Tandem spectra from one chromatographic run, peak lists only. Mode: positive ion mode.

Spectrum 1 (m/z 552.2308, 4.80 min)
productMz = [393.2118, 395.2256, 396.2286, 411.2211, 413.2370, 414.2397, 429.2257, 431.2474, 493.1913, 511.2043];
ab = [30, 89, 30, 38, 100, 26, 18, 23, 89, 64];

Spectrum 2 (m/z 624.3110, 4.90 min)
productMz = [477.9889, 540.0068, 558.0170, 622.0285];
ab = [5, 12, 4, 100];

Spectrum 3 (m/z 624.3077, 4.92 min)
productMz = [477.9908, 540.0064, 558.0173, 622.0289];
ab = [4, 10, 4, 100];

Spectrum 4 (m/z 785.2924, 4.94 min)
productMz = [166.0855, 330.1009, 660.2076, 661.2134, 662.2179, 783.2835];
ab = [8, 12, 100, 41, 8, 4];

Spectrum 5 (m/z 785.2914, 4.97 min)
productMz = [166.0870, 180.1005, 330.0943, 660.2065, 661.2111, 662.2183];
ab = [9, 4, 12, 100, 46, 9];

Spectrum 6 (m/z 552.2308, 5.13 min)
productMz = [395.2253, 396.2299, 413.2359, 414.2440, 431.2457, 493.1927, 494.1960, 511.2028, 512.2049, 529.2112];
ab = [87, 30, 100, 43, 49, 69, 24, 58, 24, 32];

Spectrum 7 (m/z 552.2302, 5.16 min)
productMz = [395.2263, 396.2295, 413.2380, 414.2393, 431.2489, 493.1931, 494.1960, 511.2030, 512.2067, 529.2141];
ab = [74, 21, 88, 23, 33, 100, 28, 88, 29, 52];

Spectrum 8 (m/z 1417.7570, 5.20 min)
productMz = [339.2690, 357.2792, 358.2829, 359.2868, 375.2900, 376.2928, 749.5717, 767.5798, 847.5377, 865.5496];
ab = [4, 100, 27, 4, 22, 6, 4, 7, 4, 5];

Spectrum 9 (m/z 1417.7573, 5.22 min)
productMz = [339.2690, 357.2799, 358.2827, 375.2903, 376.2939, 473.2578, 749.5696, 767.5839, 768.5856, 865.5443];
ab = [4, 100, 26, 23, 6, 3, 4, 8, 4, 5];

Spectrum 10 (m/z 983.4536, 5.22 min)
productMz = [357.2815, 397.2712, 398.2755, 511.2061, 517.2237, 529.2162, 787.5260, 885.4857, 886.4867, 887.4926];
ab = [14, 64, 15, 17, 11, 37, 12, 100, 52, 18];

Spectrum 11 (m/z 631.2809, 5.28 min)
productMz = [180.1030, 329.1191, 347.1299, 348.1304, 359.1289, 365.1392, 366.1423, 506.1923, 508.2103, 631.2797];
ab = [18, 47, 99, 16, 14, 74, 16, 30, 34, 100];

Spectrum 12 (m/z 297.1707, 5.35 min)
productMz = [120.0809, 124.0741, 125.0829, 126.0896, 131.0725, 154.0754, 166.0870, 180.1010, 181.1037, 271.1479];
ab = [16, 23, 28, 18, 74, 64, 100, 71, 12, 21];

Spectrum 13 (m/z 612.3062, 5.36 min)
productMz = [146.0552, 180.1042, 202.0842, 281.1623, 313.1532, 314.1589, 325.1528, 326.1596, 367.1606, 490.2282];
ab = [6, 12, 41, 4, 100, 8, 44, 6, 5, 6];

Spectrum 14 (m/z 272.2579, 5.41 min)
productMz = [139.0399, 140.0410, 153.0524, 154.0584, 209.1181, 210.1213, 211.1219, 254.2456, 256.2629, 272.2615];
ab = [11, 7, 12, 14, 18, 100, 10, 10, 5, 6];

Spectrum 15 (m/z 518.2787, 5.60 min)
productMz = [395.2260, 413.2374, 414.2397, 431.2475, 432.2529, 449.2573, 450.2625, 467.2678, 468.2719, 495.2615];
ab = [19, 64, 14, 100, 28, 77, 18, 48, 16, 14];

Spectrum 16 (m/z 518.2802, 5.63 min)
productMz = [411.2198, 429.2333, 430.2354, 431.2422, 447.2422, 448.2492, 449.2581, 465.2553, 466.2567, 467.2671];
ab = [16, 74, 24, 14, 97, 12, 25, 100, 28, 12];

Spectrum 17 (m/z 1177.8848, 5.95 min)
productMz = [339.2688, 357.2793, 358.2827, 359.2859, 375.2899, 376.2934, 785.5922, 786.5957];
ab = [6, 100, 26, 3, 18, 5, 14, 8];

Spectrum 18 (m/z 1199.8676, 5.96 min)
productMz = [415.2824, 416.2860, 417.2895, 433.2932, 807.5743, 808.5781];
ab = [100, 27, 4, 11, 18, 11];

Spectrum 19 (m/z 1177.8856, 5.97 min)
productMz = [339.2688, 357.2795, 358.2828, 359.2857, 375.2898, 376.2932, 785.5920, 786.5959];
ab = [6, 100, 27, 3, 18, 5, 13, 7];

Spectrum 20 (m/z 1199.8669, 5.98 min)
productMz = [413.2664, 414.2702, 415.2825, 416.2860, 417.2892, 433.2932, 434.2962, 807.5740, 808.5773];
ab = [16, 4, 100, 26, 4, 12, 3, 16, 9];

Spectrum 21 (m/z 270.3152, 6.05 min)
productMz = [156.1786, 158.1893, 227.0590, 270.3169];
ab = [4, 41, 3, 100];

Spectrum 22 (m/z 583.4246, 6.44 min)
productMz = [293.1780, 294.1798, 311.1904, 312.1921, 329.2003, 330.2033, 347.2098, 348.2173, 565.2811, 583.4282];
ab = [25, 7, 95, 23, 100, 17, 59, 8, 3, 19];

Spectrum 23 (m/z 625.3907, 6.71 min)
productMz = [393.9698, 475.9922, 477.9907, 540.0066, 558.0203, 622.0290, 623.0317];
ab = [3, 4, 4, 13, 4, 100, 27];

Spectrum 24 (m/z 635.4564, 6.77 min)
productMz = [261.1001, 319.1942, 335.1733, 337.2078, 338.2090, 339.2081, 353.1738, 355.2153, 356.2216, 635.4615];
ab = [10, 15, 5, 84, 10, 5, 10, 100, 20, 11];

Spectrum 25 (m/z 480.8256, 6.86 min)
productMz = [89.0589, 165.0927, 166.0895, 177.1131, 217.1304];
ab = [100, 66, 39, 80, 41];

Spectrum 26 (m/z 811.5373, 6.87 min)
productMz = [399.3291, 811.5385];
ab = [2, 100];

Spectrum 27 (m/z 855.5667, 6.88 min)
productMz = [855.5650];
ab = [100];

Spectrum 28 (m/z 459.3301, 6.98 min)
productMz = [131.0865, 457.3295, 459.3282];
ab = [4, 35, 100];

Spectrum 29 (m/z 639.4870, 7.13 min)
productMz = [321.2101, 322.2149, 339.2216, 340.2256, 357.2322, 358.2359, 359.2343, 375.2427, 376.2448, 639.4862];
ab = [20, 4, 96, 22, 100, 25, 3, 35, 8, 37];

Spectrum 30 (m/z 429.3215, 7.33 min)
productMz = [165.0894, 175.1520, 311.2946, 312.2975, 429.3201];
ab = [5, 5, 100, 14, 79];

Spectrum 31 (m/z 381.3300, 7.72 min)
productMz = [111.0372, 112.0332, 113.0151, 127.0314, 129.0479, 145.0419, 363.3185, 364.3218, 365.3034, 381.3286];
ab = [19, 4, 12, 12, 26, 21, 12, 4, 4, 100];

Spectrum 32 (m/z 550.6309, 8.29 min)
productMz = [298.3493, 550.6284];
ab = [5, 100];

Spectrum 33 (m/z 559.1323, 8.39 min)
productMz = [223.0658, 225.0599, 226.0448, 227.0420, 283.0473, 287.0075, 301.0576, 356.0714, 357.0677, 559.1307];
ab = [4, 5, 4, 4, 4, 4, 6, 3, 7, 100];

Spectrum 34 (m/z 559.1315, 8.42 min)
productMz = [223.0638, 225.0628, 227.0414, 285.0084, 301.0612, 355.0743, 356.0687, 357.0677, 358.0653, 559.1304];
ab = [5, 4, 3, 3, 4, 3, 3, 5, 3, 100];

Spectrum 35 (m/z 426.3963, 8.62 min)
productMz = [115.9643, 138.1268, 139.1289, 166.1232, 184.1332, 240.2673, 242.2852, 243.2872, 380.3859, 408.3784];
ab = [7, 40, 8, 49, 41, 16, 100, 15, 32, 25];

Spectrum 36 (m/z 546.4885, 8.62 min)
productMz = [528.4764, 529.4933, 544.3874, 546.4909];
ab = [43, 13, 12, 100];

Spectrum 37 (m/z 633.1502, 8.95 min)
productMz = [223.0632, 224.0637, 225.0601, 287.0078, 300.0635, 355.0702, 356.0719, 357.0677, 358.0699, 633.1487];
ab = [7, 3, 5, 3, 3, 4, 5, 11, 3, 100];

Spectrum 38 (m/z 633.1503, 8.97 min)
productMz = [223.0628, 224.0648, 225.0437, 225.0590, 285.0101, 299.0626, 355.0705, 356.0713, 357.0681, 633.1491];
ab = [8, 5, 5, 5, 4, 5, 6, 9, 11, 100];

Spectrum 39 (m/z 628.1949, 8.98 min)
productMz = [223.0635, 225.0438, 266.9998, 281.0511, 285.0096, 299.0619, 355.0704, 356.0704, 357.0679, 359.0298];
ab = [47, 24, 22, 23, 31, 36, 100, 38, 22, 19];

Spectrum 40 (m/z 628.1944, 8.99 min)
productMz = [223.0633, 266.9980, 281.0505, 285.0101, 299.0626, 355.0685, 356.0701, 357.0697, 359.0298, 371.0997];
ab = [42, 20, 25, 42, 38, 100, 29, 19, 19, 21];

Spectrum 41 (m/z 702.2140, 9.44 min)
productMz = [223.0638, 285.0110, 299.0611, 341.0167, 355.0704, 356.0702, 357.0658, 359.0280, 371.1015, 429.0888];
ab = [38, 16, 27, 20, 100, 33, 15, 19, 26, 21];

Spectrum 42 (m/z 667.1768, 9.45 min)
productMz = [225.0436, 239.0952, 311.2953, 341.0192, 342.0189, 355.0675, 359.0283, 360.0289, 429.0867, 430.0889];
ab = [25, 25, 48, 69, 29, 43, 100, 20, 37, 20];

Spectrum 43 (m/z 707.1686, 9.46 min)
productMz = [223.0633, 299.0651, 341.0196, 355.0700, 356.0718, 357.0691, 361.0277, 373.0995, 431.0901, 707.1694];
ab = [4, 3, 2, 5, 6, 8, 4, 3, 3, 100];

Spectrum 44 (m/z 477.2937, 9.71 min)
productMz = [147.1168, 177.0155, 253.0424, 254.0455, 309.1057, 310.1074, 327.1147, 363.1756, 365.1702, 366.1715];
ab = [15, 7, 100, 15, 62, 17, 6, 8, 40, 17];

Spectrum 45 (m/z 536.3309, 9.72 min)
productMz = [253.0429, 281.2942, 282.2805, 283.2831, 299.3044, 309.1074, 310.1093, 365.1702, 366.1712, 499.2720];
ab = [62, 12, 66, 17, 15, 92, 13, 100, 15, 14];

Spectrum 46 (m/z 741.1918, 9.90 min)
productMz = [149.0454, 167.0542, 239.0932, 281.0504, 299.0623, 300.0642, 341.0180, 355.0728, 359.0272, 415.0382];
ab = [35, 25, 21, 67, 100, 31, 34, 26, 42, 28];

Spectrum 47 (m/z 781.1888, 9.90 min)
productMz = [223.0617, 300.0624, 355.0702, 356.0706, 357.0679, 359.0258, 361.0305, 371.1006, 373.0974, 781.1873];
ab = [9, 5, 14, 12, 10, 5, 5, 5, 5, 100];

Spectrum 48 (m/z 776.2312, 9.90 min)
productMz = [223.0641, 281.0525, 299.0609, 341.0167, 355.0701, 356.0717, 357.0664, 359.0283, 371.1026, 429.0881];
ab = [23, 18, 43, 20, 100, 37, 26, 32, 31, 25];

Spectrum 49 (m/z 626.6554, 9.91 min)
productMz = [190.9010, 394.9721, 477.9856, 478.9919, 541.0105, 559.0102, 622.0302, 623.0330, 624.0320, 625.0422];
ab = [5, 6, 5, 5, 15, 5, 8, 100, 68, 8];

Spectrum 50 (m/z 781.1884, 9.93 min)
productMz = [223.0645, 224.0620, 285.0103, 299.0622, 301.0608, 355.0696, 356.0706, 357.0675, 359.0313, 781.1879];
ab = [7, 5, 5, 7, 5, 13, 11, 15, 5, 100];

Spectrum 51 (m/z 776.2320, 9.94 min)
productMz = [223.0644, 285.0100, 299.0616, 341.0202, 355.0705, 356.0712, 357.0687, 359.0278, 371.1031, 429.0917];
ab = [37, 22, 40, 25, 100, 28, 24, 39, 33, 29];

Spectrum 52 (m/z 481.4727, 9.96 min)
productMz = [181.0803, 225.2352, 226.2175, 227.2218, 243.2440, 281.2963, 282.2795, 283.2829, 299.3009, 310.3115];
ab = [4, 9, 91, 19, 15, 11, 100, 26, 8, 4];

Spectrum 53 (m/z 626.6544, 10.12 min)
productMz = [190.9039, 351.9663, 393.9704, 479.0010, 540.0017, 541.0086, 542.0192, 623.0321, 624.0333, 625.0325];
ab = [9, 5, 5, 5, 4, 11, 8, 100, 57, 7];

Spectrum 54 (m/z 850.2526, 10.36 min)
productMz = [223.0640, 285.0106, 299.0627, 341.0169, 355.0700, 356.0721, 357.0688, 359.0302, 371.1014, 429.0886];
ab = [19, 14, 29, 15, 100, 29, 16, 33, 35, 22];

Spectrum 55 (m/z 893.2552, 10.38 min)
productMz = [149.0438, 239.0946, 281.0521, 299.0616, 355.0704, 356.0698, 357.0679, 359.0304, 371.1007, 429.0894];
ab = [13, 16, 16, 27, 100, 34, 20, 30, 27, 24];

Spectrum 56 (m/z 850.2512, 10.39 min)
productMz = [223.0640, 281.0510, 285.0107, 299.0624, 355.0703, 356.0705, 357.0699, 359.0294, 371.1024, 429.0879];
ab = [19, 14, 15, 24, 100, 35, 16, 27, 30, 18];

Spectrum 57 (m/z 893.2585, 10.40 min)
productMz = [221.0849, 223.0642, 281.0520, 299.0636, 355.0697, 356.0701, 357.0683, 359.0281, 371.0995, 429.0898];
ab = [17, 17, 17, 26, 100, 25, 18, 23, 20, 20];

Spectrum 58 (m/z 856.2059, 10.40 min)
productMz = [223.0619, 267.0001, 355.0732, 356.0712, 357.0661, 361.0280, 373.0983, 374.0908, 431.0837, 856.2062];
ab = [15, 15, 45, 34, 50, 26, 16, 16, 16, 100];

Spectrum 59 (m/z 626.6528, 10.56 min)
productMz = [190.9005, 355.0678, 476.9979, 477.9920, 478.9933, 540.0005, 541.0090, 542.0123, 623.0317, 624.0331];
ab = [12, 9, 14, 11, 11, 12, 22, 8, 100, 83];

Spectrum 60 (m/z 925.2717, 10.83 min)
productMz = [223.0642, 299.0616, 341.0189, 355.0701, 356.0714, 357.0675, 359.0300, 371.1010, 429.0887, 445.1190];
ab = [16, 28, 15, 100, 29, 23, 29, 43, 42, 16];

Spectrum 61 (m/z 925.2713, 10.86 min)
productMz = [223.0642, 299.0622, 355.0708, 356.0703, 357.0672, 359.0272, 371.1015, 372.1014, 429.0878, 445.1201];
ab = [16, 28, 100, 34, 20, 24, 46, 18, 36, 18];

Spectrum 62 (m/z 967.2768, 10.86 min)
productMz = [299.0619, 341.0181, 355.0704, 356.0714, 357.0685, 359.0267, 371.1006, 429.0891, 430.0900, 431.0873];
ab = [29, 24, 100, 38, 18, 32, 36, 67, 25, 18];

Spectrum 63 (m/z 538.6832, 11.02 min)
productMz = [281.2957, 282.2787, 283.2836, 299.3057, 318.7903, 336.8025, 363.7889, 381.8014, 408.7849, 426.8008];
ab = [17, 100, 14, 13, 11, 11, 16, 12, 19, 12];

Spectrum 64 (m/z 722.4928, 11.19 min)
productMz = [495.2658, 496.2676, 551.3296, 552.3323, 607.3906, 608.3953, 663.4530, 664.4622, 685.4361, 686.4410];
ab = [43, 14, 51, 18, 48, 19, 32, 21, 100, 25];

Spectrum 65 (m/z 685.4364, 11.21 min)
productMz = [685.2915, 685.4363];
ab = [1, 100];

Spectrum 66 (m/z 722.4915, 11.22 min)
productMz = [495.2667, 496.2711, 551.3295, 552.3344, 607.3918, 608.3969, 663.4537, 664.4573, 685.4358, 686.4403];
ab = [39, 13, 40, 17, 39, 19, 28, 12, 100, 29];

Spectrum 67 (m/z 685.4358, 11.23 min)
productMz = [685.3062, 685.4358];
ab = [1, 100];

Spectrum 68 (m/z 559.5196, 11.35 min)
productMz = [557.4430, 559.5161];
ab = [6, 100];

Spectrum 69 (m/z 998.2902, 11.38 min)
productMz = [223.0647, 299.0635, 355.0703, 356.0683, 357.0697, 359.0283, 371.1027, 372.1030, 429.0897, 445.1220];
ab = [18, 38, 100, 37, 22, 28, 72, 19, 48, 26];

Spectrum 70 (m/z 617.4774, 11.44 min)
productMz = [393.9706, 413.9779, 415.9720, 455.9831, 475.9919, 477.9903, 540.0065, 558.0186, 559.5175, 560.5206];
ab = [13, 10, 8, 10, 18, 30, 57, 14, 100, 35];

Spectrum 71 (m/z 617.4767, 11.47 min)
productMz = [393.9695, 413.9796, 455.9868, 475.9971, 477.9893, 540.0082, 558.0143, 559.5173, 560.5198, 615.5799];
ab = [11, 10, 11, 17, 25, 65, 17, 100, 36, 9];

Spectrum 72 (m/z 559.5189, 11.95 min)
productMz = [107.9657, 559.5169];
ab = [9, 100];

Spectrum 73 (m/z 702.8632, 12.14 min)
productMz = [90.9765, 158.9635, 226.9518, 227.9562, 294.9404, 362.9246, 430.9124];
ab = [6, 26, 100, 4, 5, 15, 7];

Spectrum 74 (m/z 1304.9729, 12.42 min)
productMz = [683.9449, 684.9590, 685.9437, 701.9645, 702.9682, 703.9614, 704.9604, 711.9589, 713.9477, 1304.9771];
ab = [20, 5, 6, 100, 9, 40, 6, 17, 13, 15];

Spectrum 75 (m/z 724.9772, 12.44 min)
productMz = [602.0201, 622.0306, 683.9404, 685.9527, 701.9583, 702.9716, 703.9614, 704.9643, 711.9616, 724.9716];
ab = [10, 10, 18, 9, 100, 17, 51, 11, 32, 9];

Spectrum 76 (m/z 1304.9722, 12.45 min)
productMz = [622.0319, 683.9515, 685.9459, 701.9619, 702.9573, 703.9597, 704.9872, 711.9591, 713.9414, 1304.9591];
ab = [7, 16, 9, 100, 15, 35, 5, 27, 6, 18];

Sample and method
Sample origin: Acinonyx jubatus
MS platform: maXis
Material: feces
Treatment: beef-only diet
Extract: 50% methanol
Method: C18 UHPLC, maXis Q-TOF, positive mode
Dataset: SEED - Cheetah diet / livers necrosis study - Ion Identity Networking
